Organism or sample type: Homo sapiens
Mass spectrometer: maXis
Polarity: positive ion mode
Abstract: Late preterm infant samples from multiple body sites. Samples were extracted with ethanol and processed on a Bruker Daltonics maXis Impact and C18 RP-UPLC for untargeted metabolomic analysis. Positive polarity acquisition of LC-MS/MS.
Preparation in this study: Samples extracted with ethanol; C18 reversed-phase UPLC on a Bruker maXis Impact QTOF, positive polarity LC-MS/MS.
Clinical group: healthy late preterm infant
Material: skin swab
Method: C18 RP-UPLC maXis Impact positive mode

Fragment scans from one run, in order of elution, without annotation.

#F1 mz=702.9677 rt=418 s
{"mz_array": [495.276, 451.248, 407.220, 365.151, 337.217, 291.244, 248.218, 247.217, 221.147, 177.120, 166.099, 165.099, 147.087, 144.084, 133.092, 124.087, 121.071, 89.064], "intensity_array": [13.96, 26.42, 18.10, 100.00, 16.72, 47.66, 13.53, 57.08, 15.45, 40.77, 22.49, 16.53, 15.78, 30.47, 94.43, 20.92, 28.88, 43.80]}

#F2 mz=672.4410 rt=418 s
{"mz_array": [669.910, 669.410, 495.275, 451.249, 407.220, 363.188, 291.244, 248.219, 247.217, 241.226, 177.120, 166.098, 165.097, 147.087, 144.083, 133.093, 121.071, 89.064], "intensity_array": [17.80, 27.66, 31.67, 36.38, 35.62, 12.72, 50.59, 16.78, 59.33, 18.33, 52.10, 23.30, 13.71, 20.79, 27.64, 100.00, 28.76, 50.78]}

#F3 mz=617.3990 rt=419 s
{"mz_array": [617.391, 615.386, 614.884, 614.381, 558.036, 540.024, 478.006, 451.247, 407.217, 291.244, 247.215, 177.120, 165.098, 147.087, 144.082, 133.092, 121.070, 89.065], "intensity_array": [100.00, 3.02, 6.98, 10.60, 2.09, 5.85, 2.82, 1.74, 1.77, 3.31, 4.54, 3.67, 1.70, 1.90, 1.73, 8.34, 3.08, 3.43]}

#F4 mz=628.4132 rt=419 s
{"mz_array": [625.384, 625.058, 495.272, 452.248, 451.247, 407.220, 363.192, 337.119, 291.246, 247.216, 241.226, 221.147, 177.120, 166.098, 144.083, 133.092, 121.070, 89.065], "intensity_array": [24.12, 17.49, 32.08, 14.37, 37.26, 32.47, 13.61, 16.35, 36.21, 43.24, 48.00, 14.33, 44.17, 17.14, 22.64, 100.00, 21.92, 49.17]}

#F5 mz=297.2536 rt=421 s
{"mz_array": [279.244, 170.132, 169.130, 155.151, 153.134, 149.140, 137.137, 135.121, 127.120, 123.123, 121.107, 109.106, 107.090, 95.090, 93.075, 91.058, 81.074, 67.058], "intensity_array": [9.01, 8.86, 100.00, 25.22, 7.64, 4.53, 4.77, 15.78, 5.24, 5.88, 6.59, 20.62, 10.08, 27.12, 8.48, 4.46, 18.85, 5.52]}

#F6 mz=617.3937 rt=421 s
{"mz_array": [617.389, 615.386, 614.882, 614.383, 558.035, 540.023, 478.005, 476.008, 393.987, 320.239, 319.236, 291.244, 247.215, 177.120, 133.091, 124.086, 121.070, 89.064], "intensity_array": [100.00, 4.62, 6.79, 10.44, 5.69, 13.21, 4.92, 2.12, 2.73, 7.78, 35.79, 2.79, 4.29, 3.89, 8.83, 1.98, 3.32, 4.67]}

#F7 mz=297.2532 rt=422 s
{"mz_array": [279.241, 183.147, 170.133, 169.129, 155.150, 153.134, 149.137, 135.123, 133.105, 127.116, 123.122, 121.104, 119.090, 109.105, 107.091, 95.089, 93.073, 81.074], "intensity_array": [6.56, 13.57, 8.64, 100.00, 20.68, 6.88, 5.81, 15.92, 6.07, 8.66, 5.44, 7.07, 6.94, 21.01, 11.52, 36.38, 10.16, 21.66]}

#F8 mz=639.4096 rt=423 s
{"mz_array": [639.403, 637.394, 636.893, 636.393, 495.262, 451.247, 407.219, 341.277, 291.243, 247.214, 177.119, 166.098, 147.086, 144.082, 133.091, 124.086, 121.070, 89.064], "intensity_array": [100.00, 3.22, 5.26, 8.92, 1.15, 1.63, 2.36, 1.47, 3.02, 3.60, 4.02, 2.35, 1.07, 2.52, 7.42, 1.35, 2.47, 3.20]}

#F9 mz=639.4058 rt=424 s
{"mz_array": [639.402, 637.394, 636.898, 636.447, 636.391, 495.270, 451.245, 407.214, 341.278, 291.242, 247.216, 177.120, 166.096, 147.085, 144.083, 133.091, 121.069, 89.063], "intensity_array": [100.00, 3.66, 4.82, 1.62, 7.56, 1.37, 1.55, 1.60, 2.62, 1.52, 4.44, 4.22, 1.47, 1.43, 2.14, 7.56, 2.40, 2.82]}

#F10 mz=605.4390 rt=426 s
{"mz_array": [605.441, 603.391, 603.225, 602.370, 602.225, 451.242, 407.216, 365.147, 363.179, 319.235, 309.248, 291.244, 247.214, 177.119, 144.080, 133.091, 121.071, 89.063], "intensity_array": [100.00, 2.71, 1.17, 0.79, 3.39, 0.78, 0.69, 1.27, 0.68, 1.09, 0.63, 0.73, 0.66, 1.18, 0.77, 2.69, 0.63, 0.68]}

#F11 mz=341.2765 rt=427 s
{"mz_array": [341.277, 339.221, 251.090, 233.080, 164.083, 163.081, 163.021, 106.042, 105.038], "intensity_array": [100.00, 3.12, 1.46, 1.55, 3.39, 32.93, 1.28, 1.62, 32.84]}

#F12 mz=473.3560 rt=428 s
{"mz_array": [473.358, 471.346, 471.310, 450.299, 427.332, 133.092, 89.062], "intensity_array": [100.00, 1.01, 1.97, 0.67, 0.70, 1.38, 1.06]}

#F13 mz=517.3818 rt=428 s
{"mz_array": [517.385, 515.380, 515.335, 515.270, 275.115, 188.112, 177.119, 166.096, 144.084, 133.091, 121.067, 89.063, 85.103], "intensity_array": [100.00, 2.46, 3.12, 0.58, 0.60, 0.59, 0.56, 0.51, 0.87, 3.38, 0.50, 1.86, 0.66]}

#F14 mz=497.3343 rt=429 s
{"mz_array": [497.334, 495.333, 494.827, 494.325, 472.311, 333.201, 319.146, 289.174, 277.104, 251.083, 242.227, 241.224, 177.119, 166.096, 144.083, 133.092, 124.085, 89.063], "intensity_array": [100.00, 7.38, 11.63, 16.83, 1.17, 1.11, 1.95, 0.94, 1.71, 1.19, 1.19, 8.59, 3.02, 0.90, 1.30, 6.26, 0.86, 4.76]}

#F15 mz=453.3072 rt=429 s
{"mz_array": [453.305, 451.793, 451.300, 450.798, 450.295, 428.788, 428.283, 277.104, 275.115, 251.091, 251.063, 241.224, 233.079, 207.061, 177.118, 133.091, 124.084, 89.063], "intensity_array": [100.00, 2.21, 9.58, 26.51, 40.53, 3.98, 4.59, 3.91, 2.33, 1.94, 2.97, 7.37, 1.61, 2.43, 3.47, 10.05, 1.74, 5.55]}

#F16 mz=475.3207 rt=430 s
{"mz_array": [475.319, 473.358, 472.813, 472.311, 133.090, 89.063], "intensity_array": [39.14, 100.00, 7.76, 10.64, 2.75, 3.94]}

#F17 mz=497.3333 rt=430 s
{"mz_array": [497.332, 495.829, 495.324, 494.824, 494.324, 494.273, 472.806, 472.312, 333.198, 319.146, 277.104, 251.090, 241.223, 177.117, 166.095, 155.105, 133.091, 89.063], "intensity_array": [100.00, 2.11, 5.87, 11.33, 17.13, 1.36, 1.09, 1.82, 1.05, 2.88, 1.45, 1.16, 4.11, 3.39, 1.05, 0.97, 8.21, 4.94]}

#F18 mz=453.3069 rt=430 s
{"mz_array": [453.305, 451.802, 451.298, 450.800, 450.297, 428.285, 371.222, 277.104, 275.120, 251.088, 241.224, 207.059, 205.053, 177.119, 133.090, 124.085, 90.067, 89.064], "intensity_array": [100.00, 1.92, 11.88, 28.93, 43.73, 2.56, 2.31, 4.22, 2.42, 4.10, 5.22, 2.46, 1.95, 2.48, 10.73, 2.51, 2.04, 5.99]}

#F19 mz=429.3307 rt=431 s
{"mz_array": [429.331, 427.321, 427.279, 406.773, 406.268, 369.183, 321.128, 318.218, 277.105, 251.090, 233.078, 207.059, 163.033, 161.072, 135.122, 133.092, 89.064, 85.105], "intensity_array": [100.00, 1.66, 1.66, 1.55, 2.89, 1.27, 0.80, 0.74, 1.18, 2.22, 1.08, 1.41, 0.74, 0.63, 0.64, 2.41, 1.82, 0.65]}

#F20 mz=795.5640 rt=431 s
{"mz_array": [795.565, 793.549, 133.091], "intensity_array": [100.00, 2.80, 0.55]}

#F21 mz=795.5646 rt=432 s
{"mz_array": [795.565, 793.550, 133.092], "intensity_array": [100.00, 2.17, 0.63]}

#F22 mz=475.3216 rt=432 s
{"mz_array": [475.319, 473.359, 472.814, 472.310, 177.120, 133.091, 89.063], "intensity_array": [67.77, 100.00, 14.94, 18.09, 2.74, 5.50, 3.34]}

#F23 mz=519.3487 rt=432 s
{"mz_array": [519.347, 517.385, 516.841, 516.339, 133.091, 89.063], "intensity_array": [88.13, 100.00, 9.99, 11.83, 5.02, 2.67]}

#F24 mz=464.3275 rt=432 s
{"mz_array": [451.220, 433.203, 419.243, 377.213, 375.212, 371.254, 333.200, 331.187, 318.218, 317.200, 289.168, 283.183, 221.149, 177.118, 134.097, 133.091, 89.064, 85.104], "intensity_array": [20.93, 16.78, 15.50, 15.01, 20.84, 12.24, 17.67, 13.33, 36.44, 15.90, 20.74, 22.81, 12.04, 46.09, 12.04, 100.00, 88.75, 46.68]}

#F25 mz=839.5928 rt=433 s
{"mz_array": [839.594, 837.575, 836.645, 835.637, 133.091], "intensity_array": [100.00, 1.54, 0.62, 0.60, 1.10]}

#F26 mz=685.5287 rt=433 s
{"mz_array": [685.523, 683.453, 315.298, 265.172, 227.245, 221.146, 177.118, 175.104, 134.094, 133.091, 127.151, 117.095, 113.137, 97.105, 89.063, 87.048, 85.105, 71.089], "intensity_array": [6.93, 53.52, 4.61, 6.20, 4.91, 10.84, 47.49, 7.21, 7.01, 100.00, 4.59, 6.48, 6.62, 4.62, 53.61, 7.03, 8.38, 5.58]}

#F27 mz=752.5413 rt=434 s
{"mz_array": [752.541, 750.529, 749.523], "intensity_array": [100.00, 1.73, 3.52]}

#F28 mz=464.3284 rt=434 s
{"mz_array": [451.215, 433.199, 419.238, 377.226, 375.210, 333.196, 318.212, 296.200, 289.176, 283.187, 177.119, 134.093, 133.090, 125.138, 113.136, 111.119, 89.063, 85.105], "intensity_array": [9.04, 7.45, 6.85, 7.83, 10.46, 13.86, 12.86, 6.79, 7.55, 10.73, 35.31, 9.20, 100.00, 8.43, 7.83, 8.05, 76.47, 23.38]}

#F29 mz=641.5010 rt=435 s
{"mz_array": [639.427, 638.430, 459.292, 406.271, 221.145, 177.118, 175.102, 134.095, 133.091, 127.152, 117.096, 113.138, 111.122, 99.119, 89.064, 87.047, 85.105, 71.090], "intensity_array": [28.76, 4.67, 7.47, 5.01, 9.75, 44.80, 5.17, 6.85, 100.00, 6.53, 6.89, 5.92, 4.28, 4.60, 46.22, 4.74, 9.60, 5.68]}

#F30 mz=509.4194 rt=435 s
{"mz_array": [507.344, 377.225, 362.242, 340.726, 340.229, 333.200, 327.209, 296.206, 289.172, 283.183, 274.191, 221.148, 177.119, 134.094, 133.092, 89.063, 85.105, 71.091], "intensity_array": [100.00, 3.84, 9.73, 3.93, 4.23, 7.20, 8.63, 4.16, 6.13, 7.15, 5.08, 5.61, 25.32, 5.89, 70.07, 44.53, 13.49, 4.58]}

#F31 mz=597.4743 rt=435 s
{"mz_array": [595.397, 415.268, 381.105, 371.238, 362.243, 221.147, 178.120, 177.118, 134.094, 133.091, 127.153, 117.096, 111.121, 99.120, 89.063, 87.047, 85.104, 71.089], "intensity_array": [45.92, 6.28, 5.26, 5.85, 4.79, 9.27, 5.28, 41.04, 7.54, 100.00, 7.74, 6.06, 6.65, 6.08, 56.84, 4.72, 12.15, 6.02]}

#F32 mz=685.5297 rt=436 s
{"mz_array": [685.529, 683.455, 503.320, 315.299, 271.273, 227.246, 221.146, 183.216, 177.118, 134.094, 133.091, 131.075, 127.153, 117.095, 113.136, 89.063, 87.047, 85.105], "intensity_array": [6.81, 11.85, 4.10, 7.34, 4.83, 4.87, 7.92, 6.39, 51.37, 7.18, 100.00, 6.70, 6.63, 7.18, 7.16, 49.71, 4.62, 11.31]}

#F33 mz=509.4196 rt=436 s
{"mz_array": [507.344, 465.390, 362.242, 340.227, 333.199, 327.209, 289.170, 283.186, 221.146, 177.118, 134.094, 133.091, 111.121, 90.068, 89.063, 85.104, 83.089, 71.089], "intensity_array": [83.69, 5.57, 6.79, 6.10, 8.62, 11.75, 8.67, 7.17, 8.39, 49.95, 5.80, 100.00, 7.96, 6.79, 83.30, 17.58, 5.87, 8.37]}

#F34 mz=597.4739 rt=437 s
{"mz_array": [595.398, 415.268, 371.241, 362.244, 340.227, 221.146, 178.121, 177.119, 134.094, 133.091, 127.153, 125.138, 117.096, 111.121, 99.121, 89.063, 85.105, 71.089], "intensity_array": [11.62, 7.09, 4.79, 7.46, 6.81, 7.24, 5.68, 44.21, 8.68, 100.00, 5.84, 4.28, 5.45, 5.15, 4.82, 50.39, 8.84, 5.20]}

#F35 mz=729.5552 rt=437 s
{"mz_array": [729.553, 547.346, 271.275, 227.242, 221.147, 183.216, 178.120, 177.118, 175.101, 134.094, 133.091, 131.076, 127.154, 117.095, 113.136, 99.120, 89.064, 85.105], "intensity_array": [5.14, 4.20, 7.10, 4.86, 11.61, 12.30, 4.50, 42.43, 4.57, 6.20, 100.00, 4.48, 7.43, 8.90, 8.02, 5.14, 45.78, 10.69]}

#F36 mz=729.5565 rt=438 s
{"mz_array": [315.298, 265.172, 227.246, 221.146, 183.216, 178.120, 177.118, 175.103, 134.095, 133.091, 131.075, 127.152, 117.094, 113.137, 99.121, 89.063, 85.105, 71.090], "intensity_array": [7.68, 7.50, 4.72, 12.56, 11.02, 5.36, 51.95, 5.55, 6.88, 100.00, 4.48, 5.98, 11.03, 6.09, 4.78, 47.41, 10.66, 4.65]}

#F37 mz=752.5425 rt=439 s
{"mz_array": [752.543, 751.539], "intensity_array": [36.28, 100.00]}

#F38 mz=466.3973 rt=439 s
{"mz_array": [377.228, 375.214, 333.203, 289.172, 283.184, 239.156, 195.132, 177.119, 151.103, 144.083, 134.093, 133.091, 113.136, 111.120, 90.068, 89.064, 85.105, 71.089], "intensity_array": [9.06, 7.56, 8.58, 10.44, 15.86, 6.64, 9.16, 31.08, 4.63, 5.07, 7.56, 100.00, 4.99, 8.70, 5.78, 67.33, 21.89, 6.41]}

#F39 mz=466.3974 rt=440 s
{"mz_array": [463.319, 377.226, 375.212, 333.200, 289.171, 283.185, 239.159, 195.129, 177.118, 134.093, 133.091, 127.152, 113.136, 99.122, 89.063, 87.048, 85.105, 71.089], "intensity_array": [6.10, 5.44, 4.33, 10.12, 5.75, 18.10, 8.72, 5.15, 28.91, 6.18, 100.00, 3.94, 4.68, 5.32, 77.73, 5.15, 19.97, 7.84]}

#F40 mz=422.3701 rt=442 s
{"mz_array": [415.198, 407.342, 333.193, 289.170, 274.189, 239.156, 195.131, 177.119, 151.101, 134.092, 133.092, 107.071, 97.106, 90.067, 89.064, 86.108, 85.105, 71.089], "intensity_array": [6.29, 5.50, 6.64, 4.83, 6.60, 34.55, 10.65, 30.49, 5.85, 7.07, 90.82, 4.83, 4.32, 6.40, 100.00, 4.99, 23.97, 15.52]}

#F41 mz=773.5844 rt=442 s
{"mz_array": [773.578, 315.297, 271.270, 227.246, 221.145, 183.218, 178.122, 177.119, 175.102, 134.095, 133.091, 131.076, 127.154, 117.096, 113.137, 89.063, 85.104, 71.090], "intensity_array": [6.25, 7.95, 7.25, 6.31, 13.50, 14.97, 6.34, 50.00, 5.79, 6.57, 100.00, 5.61, 7.95, 10.08, 7.22, 41.87, 8.47, 5.19]}

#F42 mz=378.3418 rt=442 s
{"mz_array": [195.128, 177.118, 151.104, 134.097, 133.092, 107.072, 97.105, 89.063, 85.105, 83.088, 71.089], "intensity_array": [43.24, 14.62, 16.33, 6.93, 59.08, 6.38, 8.65, 100.00, 35.47, 5.29, 17.16]}

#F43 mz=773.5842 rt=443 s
{"mz_array": [773.586, 315.299, 271.272, 227.245, 221.147, 183.217, 178.122, 177.119, 175.103, 134.095, 133.091, 131.075, 127.153, 117.095, 113.137, 89.063, 87.049, 85.105], "intensity_array": [5.20, 7.97, 7.47, 5.14, 13.90, 12.09, 5.12, 49.07, 6.52, 7.42, 100.00, 6.33, 7.34, 9.86, 7.96, 47.95, 4.60, 11.36]}

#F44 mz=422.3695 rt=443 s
{"mz_array": [333.199, 274.189, 252.178, 239.155, 195.130, 180.998, 177.118, 153.002, 151.103, 134.092, 133.092, 113.132, 111.121, 107.076, 97.108, 89.063, 85.105, 71.090], "intensity_array": [5.91, 6.18, 4.90, 24.95, 11.63, 8.01, 18.04, 4.71, 7.56, 8.47, 100.00, 6.46, 6.64, 5.86, 4.81, 97.12, 30.13, 5.58]}

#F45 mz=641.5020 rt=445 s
{"mz_array": [362.241, 340.229, 337.117, 325.209, 271.274, 227.246, 221.147, 183.217, 177.119, 134.094, 133.091, 127.154, 117.096, 113.136, 99.122, 89.064, 85.105, 71.089], "intensity_array": [5.31, 5.51, 5.33, 6.99, 4.64, 4.83, 6.78, 10.08, 46.41, 6.47, 100.00, 6.12, 9.17, 5.22, 5.57, 55.76, 12.63, 5.76]}

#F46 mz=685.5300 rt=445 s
{"mz_array": [503.320, 384.259, 362.243, 315.300, 271.271, 227.247, 221.146, 183.218, 178.121, 177.118, 134.094, 133.091, 127.153, 117.096, 113.137, 111.121, 89.063, 85.105], "intensity_array": [5.54, 5.49, 6.66, 5.70, 5.55, 5.42, 7.31, 12.22, 4.31, 44.07, 9.23, 100.00, 8.28, 9.31, 6.13, 4.92, 44.58, 10.69]}

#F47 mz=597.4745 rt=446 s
{"mz_array": [415.268, 384.258, 362.245, 340.231, 318.216, 221.145, 183.217, 178.121, 177.119, 134.094, 133.091, 127.154, 117.096, 113.137, 99.121, 89.063, 85.105, 71.088], "intensity_array": [6.23, 11.00, 4.68, 6.20, 7.20, 7.01, 10.80, 4.37, 42.24, 7.75, 100.00, 7.70, 5.90, 6.26, 4.55, 55.08, 11.79, 5.67]}

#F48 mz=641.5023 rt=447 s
{"mz_array": [459.293, 428.786, 428.285, 362.245, 340.227, 271.272, 221.146, 183.217, 177.119, 134.095, 133.091, 127.153, 117.096, 113.137, 89.063, 87.048, 85.105, 71.089], "intensity_array": [5.92, 4.22, 9.65, 4.61, 6.01, 5.36, 7.37, 15.75, 42.43, 8.10, 100.00, 5.94, 6.84, 6.43, 52.25, 5.05, 12.96, 4.94]}

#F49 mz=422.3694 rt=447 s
{"mz_array": [237.060, 199.007, 182.000, 180.996, 162.985, 153.001, 134.989], "intensity_array": [4.62, 15.38, 4.19, 100.00, 32.37, 44.38, 9.99]}

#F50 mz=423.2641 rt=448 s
{"mz_array": [237.060, 199.007, 182.000, 180.996, 162.985, 153.001, 134.990], "intensity_array": [4.19, 15.73, 4.66, 100.00, 34.57, 48.88, 11.10]}

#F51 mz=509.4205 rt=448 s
{"mz_array": [507.322, 327.213, 297.209, 296.705, 296.202, 283.184, 274.187, 239.158, 221.145, 183.218, 177.119, 134.095, 133.091, 117.096, 113.136, 89.064, 85.105, 71.089], "intensity_array": [4.24, 14.67, 4.68, 22.03, 57.71, 8.17, 10.35, 5.83, 4.14, 7.14, 42.99, 8.52, 100.00, 5.85, 5.04, 79.98, 24.19, 7.43]}

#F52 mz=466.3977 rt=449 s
{"mz_array": [283.185, 252.174, 239.156, 237.061, 199.008, 195.128, 180.997, 177.120, 161.069, 153.001, 134.095, 133.091, 117.096, 113.137, 99.121, 89.064, 85.105, 71.090], "intensity_array": [17.61, 28.59, 8.73, 5.66, 7.14, 5.35, 41.67, 28.56, 7.59, 10.79, 8.04, 100.00, 4.97, 7.54, 5.74, 99.56, 20.17, 6.54]}

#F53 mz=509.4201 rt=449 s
{"mz_array": [327.211, 318.216, 296.703, 296.203, 283.185, 274.189, 183.218, 177.119, 134.093, 133.091, 117.097, 113.137, 99.122, 97.105, 89.063, 87.048, 85.105, 71.089], "intensity_array": [7.87, 5.55, 12.66, 39.01, 4.78, 9.09, 7.12, 30.64, 8.02, 100.00, 6.14, 4.50, 4.50, 4.51, 70.31, 4.95, 19.07, 9.91]}

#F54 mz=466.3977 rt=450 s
{"mz_array": [283.185, 252.175, 239.157, 199.009, 195.130, 183.216, 180.995, 177.118, 162.984, 153.002, 134.093, 133.091, 127.150, 113.137, 111.121, 89.064, 85.105, 71.089], "intensity_array": [12.72, 18.27, 8.44, 5.13, 6.12, 6.91, 22.78, 30.62, 6.45, 4.67, 6.86, 100.00, 4.83, 4.75, 5.47, 89.16, 26.90, 11.63]}

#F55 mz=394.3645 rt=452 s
{"mz_array": [391.769, 251.086, 251.055, 230.161, 196.131, 195.130, 177.117, 151.101, 148.044, 147.043, 133.092, 89.063, 85.102], "intensity_array": [18.25, 13.29, 12.62, 17.58, 10.20, 84.96, 20.94, 32.76, 11.41, 11.27, 84.42, 100.00, 11.00]}

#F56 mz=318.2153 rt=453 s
{"mz_array": [318.217, 296.201, 277.104, 251.088, 233.078, 227.112, 225.071, 207.061, 205.099, 189.049, 183.084, 181.045, 163.034, 161.071, 150.069, 149.065, 139.056, 105.039], "intensity_array": [100.00, 10.99, 25.54, 34.50, 22.80, 13.37, 7.35, 29.08, 16.71, 7.70, 9.97, 9.38, 12.38, 18.10, 13.34, 17.38, 7.18, 6.50]}

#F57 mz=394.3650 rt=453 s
{"mz_array": [377.334, 277.110, 252.174, 230.161, 207.020, 195.129, 177.114, 159.124, 151.101, 133.091, 103.043, 89.063, 87.048], "intensity_array": [27.34, 14.43, 18.33, 15.78, 17.15, 83.69, 12.90, 14.94, 25.63, 100.00, 22.58, 79.64, 18.68]}

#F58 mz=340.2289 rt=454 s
{"mz_array": [340.229, 321.134, 318.213, 298.285, 280.272, 277.106, 251.087, 249.130, 233.074, 227.113, 207.061, 205.098, 183.084, 163.081, 163.034, 161.073, 139.058, 105.038], "intensity_array": [100.00, 13.67, 18.81, 29.27, 8.75, 19.60, 23.10, 7.70, 9.67, 10.89, 19.60, 13.72, 6.94, 35.38, 8.80, 8.25, 6.94, 23.01]}

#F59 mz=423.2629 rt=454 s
{"mz_array": [237.060, 199.006, 181.999, 180.996, 162.985, 153.000, 134.989, 133.091, 89.063], "intensity_array": [4.63, 14.98, 4.36, 100.00, 35.50, 48.39, 10.28, 3.74, 4.31]}

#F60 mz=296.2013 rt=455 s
{"mz_array": [296.201, 293.204, 277.105, 274.189, 259.091, 251.089, 233.078, 225.072, 208.067, 207.061, 205.096, 189.051, 183.085, 181.045, 163.033, 161.071, 145.022, 139.055], "intensity_array": [100.00, 4.37, 31.27, 13.43, 4.96, 56.35, 36.57, 12.30, 4.91, 53.61, 31.13, 14.29, 33.11, 17.64, 27.73, 26.15, 11.60, 10.89]}

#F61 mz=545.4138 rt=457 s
{"mz_array": [545.415, 543.400, 503.337, 487.374], "intensity_array": [100.00, 2.66, 0.79, 1.16]}

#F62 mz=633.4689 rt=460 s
{"mz_array": [633.469, 631.454], "intensity_array": [100.00, 2.00]}

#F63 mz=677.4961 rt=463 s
{"mz_array": [677.496, 675.471, 367.149, 366.148, 365.145, 338.116, 337.114], "intensity_array": [100.00, 1.62, 0.63, 2.28, 13.38, 0.99, 5.58]}

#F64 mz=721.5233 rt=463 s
{"mz_array": [721.523, 719.505], "intensity_array": [100.00, 1.04]}

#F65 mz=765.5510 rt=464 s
{"mz_array": [765.551, 763.514, 762.494, 451.276, 355.293, 133.094], "intensity_array": [100.00, 0.67, 0.51, 0.92, 0.53, 0.69]}

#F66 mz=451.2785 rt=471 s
{"mz_array": [451.278, 449.311, 448.311, 435.340, 425.354, 395.215, 384.352, 239.158, 233.155, 229.165, 205.165, 163.119, 147.120, 133.089, 89.064], "intensity_array": [100.00, 8.11, 7.61, 5.83, 9.94, 14.44, 4.28, 9.44, 10.94, 20.50, 12.34, 6.50, 4.50, 8.94, 5.55]}

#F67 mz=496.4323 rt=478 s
{"mz_array": [494.579, 494.335, 493.337, 477.345, 440.203, 439.204, 383.142, 283.178, 178.122, 177.116, 149.064, 133.090], "intensity_array": [78.91, 54.05, 77.44, 23.36, 14.82, 100.00, 38.06, 29.64, 11.61, 18.55, 10.68, 40.58]}

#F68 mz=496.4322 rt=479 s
{"mz_array": [494.575, 494.344, 493.340, 449.353, 439.204, 383.135, 283.163, 177.122, 133.091, 89.065], "intensity_array": [33.59, 50.05, 100.00, 4.15, 20.39, 11.29, 4.40, 11.65, 6.95, 7.20]}

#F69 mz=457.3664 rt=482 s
{"mz_array": [457.360, 455.362, 440.372, 439.365, 438.354, 437.350, 423.358, 422.361, 421.356, 403.345, 259.210, 233.159, 193.165, 175.152, 161.137, 147.122, 135.122, 133.106], "intensity_array": [100.00, 68.90, 2.03, 9.12, 3.32, 13.12, 1.88, 12.05, 29.74, 4.34, 1.76, 2.18, 1.92, 4.63, 2.10, 1.83, 2.39, 2.82]}

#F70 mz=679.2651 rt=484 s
{"mz_array": [677.493, 367.156, 366.147, 365.145, 338.115, 337.112], "intensity_array": [50.78, 2.77, 22.31, 100.00, 9.99, 44.21]}

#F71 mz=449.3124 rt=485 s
{"mz_array": [449.312, 447.308, 362.259, 133.090, 95.090, 89.064], "intensity_array": [100.00, 2.73, 3.36, 2.20, 1.78, 1.97]}

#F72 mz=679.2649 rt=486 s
{"mz_array": [677.496, 367.154, 366.149, 365.145, 338.115, 337.113], "intensity_array": [70.36, 4.16, 22.49, 100.00, 9.41, 46.73]}

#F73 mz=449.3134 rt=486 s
{"mz_array": [449.311, 447.320, 362.268, 133.090], "intensity_array": [100.00, 10.96, 4.48, 6.36]}

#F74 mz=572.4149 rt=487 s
{"mz_array": [570.400, 570.361, 569.874, 569.413, 569.371, 563.394, 389.266, 371.230, 365.141, 338.118, 337.116, 313.212, 261.115, 233.183, 175.138, 133.089, 117.094], "intensity_array": [23.23, 22.64, 20.73, 69.68, 33.01, 20.15, 15.93, 18.62, 43.58, 20.53, 100.00, 17.85, 74.46, 30.13, 19.01, 30.52, 20.73]}
